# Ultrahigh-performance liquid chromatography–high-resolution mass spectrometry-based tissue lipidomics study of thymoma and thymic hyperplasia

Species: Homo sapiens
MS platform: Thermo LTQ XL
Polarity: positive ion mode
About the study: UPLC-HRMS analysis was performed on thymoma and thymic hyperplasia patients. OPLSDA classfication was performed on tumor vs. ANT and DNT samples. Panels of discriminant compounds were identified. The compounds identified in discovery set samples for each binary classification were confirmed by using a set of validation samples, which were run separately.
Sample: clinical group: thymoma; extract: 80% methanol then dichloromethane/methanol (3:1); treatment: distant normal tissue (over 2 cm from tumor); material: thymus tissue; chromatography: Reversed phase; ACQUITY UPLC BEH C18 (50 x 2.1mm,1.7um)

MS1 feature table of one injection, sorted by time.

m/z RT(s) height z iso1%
724.526 493 3.1e4 - -
330.336 493 2.0e4 - -
117.138 493 2.0e4 - -
793.554 493 8.5e3 - -
522.595 493 8.2e3 - -
522.522 494 1.6e4 1 43
100.111 495 1.5e4 - -
567.580 495 6.1e3 - -
834.550 495 4.5e3 - -
594.580 496 2.7e4 1 34
835.633 496 6.1e3 - -
103.122 496 4.8e3 - -
792.551 497 1.6e4 - -
725.529 497 1.3e4 - -
860.612 497 7.1e3 1 61
820.618 500 1.7e4 - -
604.579 501 1.6e4 - -
834.630 501 1.1e4 1 36
198.692 501 5.6e3 - -
768.552 502 3.3e4 1 37
311.330 503 6.5e3 - -
265.008 503 6.3e3 - -
256.175 503 4.5e3 - -
708.491 504 1.3e4 - -
765.575 504 7.2e3 1 24
680.463 504 6.6e3 - -
273.493 504 5.7e3 - -
665.457 504 5.6e3 - -
218.211 504 4.1e3 - -
704.521 504 4.0e3 1 46
268.300 505 2.0e4 1 16
605.582 505 6.2e3 - -
709.480 505 4.2e3 - -
685.434 505 4.0e3 1 61
754.536 506 2.6e4 1 44
103.111 506 2.2e4 - -
607.372 506 6.7e3 - -
777.567 506 6.4e3 - -
551.302 506 4.0e3 - -
906.604 507 3.5e4 1 37
